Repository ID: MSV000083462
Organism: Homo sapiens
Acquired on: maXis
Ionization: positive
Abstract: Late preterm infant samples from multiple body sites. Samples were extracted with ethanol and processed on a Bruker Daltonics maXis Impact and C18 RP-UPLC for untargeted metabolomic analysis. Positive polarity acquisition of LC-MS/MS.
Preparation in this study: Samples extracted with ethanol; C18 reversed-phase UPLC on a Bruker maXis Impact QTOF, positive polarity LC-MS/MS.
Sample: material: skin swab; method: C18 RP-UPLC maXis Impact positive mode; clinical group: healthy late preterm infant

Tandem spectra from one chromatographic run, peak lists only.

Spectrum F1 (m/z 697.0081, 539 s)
337.1104=100.0,695.4855=80.4,117.0934=78.5,157.1061=73.8,389.2586=72.4
186.1255=66.8,563.3815=61.2,447.3009=57.5,694.4725=52.3,679.4648=48.1
331.2192=47.2,693.4960=46.7,505.3433=41.6

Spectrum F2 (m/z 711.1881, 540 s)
709.4733=100.0,365.1390=28.6,366.1439=22.3,117.0937=10.7,445.3148=10.4
401.2950=9.2,108.0883=8.8,323.0935=7.9,233.1749=7.6,175.1322=7.4
708.5117=7.4,707.5112=7.0,115.0785=6.6,157.1230=6.3,621.4161=6.1
195.1513=5.8,87.0454=5.5,279.0617=5.4,563.3834=5.3,357.2678=5.1
679.4552=5.0,99.0824=4.9,389.2590=4.8,337.1089=4.6,447.3030=4.6
186.1269=4.4,137.1098=4.0,215.1535=3.8,707.9804=3.6,708.9733=3.4

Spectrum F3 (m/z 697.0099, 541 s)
384.3322=100.0,401.3608=57.7,337.1081=47.5,117.0916=36.1,389.2552=33.1
693.4708=32.0,186.1261=26.0,679.4686=23.7,506.3416=20.6,233.1800=20.1
447.3020=20.1,563.3817=20.1,695.4946=19.9,505.3439=19.6,175.1322=18.3
665.6213=17.6,105.0736=16.0,115.0775=14.6,487.3288=13.7,621.4257=13.7

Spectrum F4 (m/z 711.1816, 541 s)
709.4714=100.0,365.1408=40.6,366.1462=38.9,117.0944=16.2,337.1064=15.9
447.3000=10.8,401.2945=10.1,357.2661=9.4,323.0871=9.3,157.1059=8.2
108.0876=7.5,367.1508=7.2,708.4799=6.6,505.3268=6.5,175.1351=6.4
115.0755=6.2,166.1305=6.2,195.1519=5.7,707.9825=5.7,621.4265=5.5
233.1788=5.5,186.1274=5.2,563.3744=4.6,448.3224=4.6,99.0821=4.3
445.3172=4.1

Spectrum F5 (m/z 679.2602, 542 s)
365.1404=100.0,337.1093=46.9,366.1441=25.7,338.1142=10.4,677.4531=7.0
117.0909=4.4,115.0767=3.9,108.0880=3.9,367.1487=3.6,175.1352=3.3
157.1251=2.8,87.0464=2.1

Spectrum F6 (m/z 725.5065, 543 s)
723.6098=100.0,725.5067=92.9,723.4928=18.2,525.3497=6.1,467.3134=5.9
679.4766=5.8,621.4331=5.3

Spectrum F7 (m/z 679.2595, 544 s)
365.1408=100.0,337.1090=50.4,366.1460=23.5,338.1123=7.9,645.6347=4.9
677.4600=4.2,175.1347=3.3,108.0874=2.8,115.0777=2.8,99.0822=2.8
367.1493=2.8,381.3798=2.4,157.1220=2.3,117.0907=2.3

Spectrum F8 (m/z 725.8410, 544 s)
725.8408=100.0,723.6100=40.4,723.4877=22.0,621.4304=5.7,337.1149=5.4
117.0937=4.6,505.3425=4.2

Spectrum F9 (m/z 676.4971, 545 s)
365.1401=100.0,337.1078=45.6,366.1439=15.4,338.1123=8.2,645.6382=4.8
673.4894=3.5,381.3941=2.9,175.1385=2.8,117.0907=2.4,157.1250=2.3

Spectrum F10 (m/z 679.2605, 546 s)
365.1400=100.0,337.1085=46.1,366.1428=22.0,645.6361=15.0,381.3898=14.6
338.1116=13.0,677.4525=7.2,382.3916=5.1,646.6437=4.6,367.1520=3.7
364.3622=3.4,117.0909=2.4,663.6485=2.2

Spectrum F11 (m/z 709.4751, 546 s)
365.1403=100.0,709.4717=66.7,366.1453=19.4,108.0869=15.6,175.1365=13.8
117.0927=12.2,137.1065=11.8,707.4996=11.2,233.1777=9.0,157.1242=8.9
323.0867=8.3,447.2978=7.0,357.2650=5.8,621.4204=5.7,401.2943=5.0
279.0644=4.9,365.0865=4.8,115.0780=4.0,679.4697=3.9,563.3798=3.9
706.4638=3.7,166.1311=3.7,195.1513=3.6,99.0832=3.6,367.1182=3.3
87.0457=3.2,707.4001=3.2,389.2437=3.1

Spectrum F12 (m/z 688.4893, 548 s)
684.9646=100.0,685.4615=77.9,685.9669=25.3,115.0735=9.7,686.4668=8.5
505.3372=7.2,175.1333=6.9,661.9500=6.7,445.2804=5.7,157.1260=5.6
387.2361=5.5,337.1081=5.2,684.4648=5.2,231.1647=4.8,563.3792=4.7
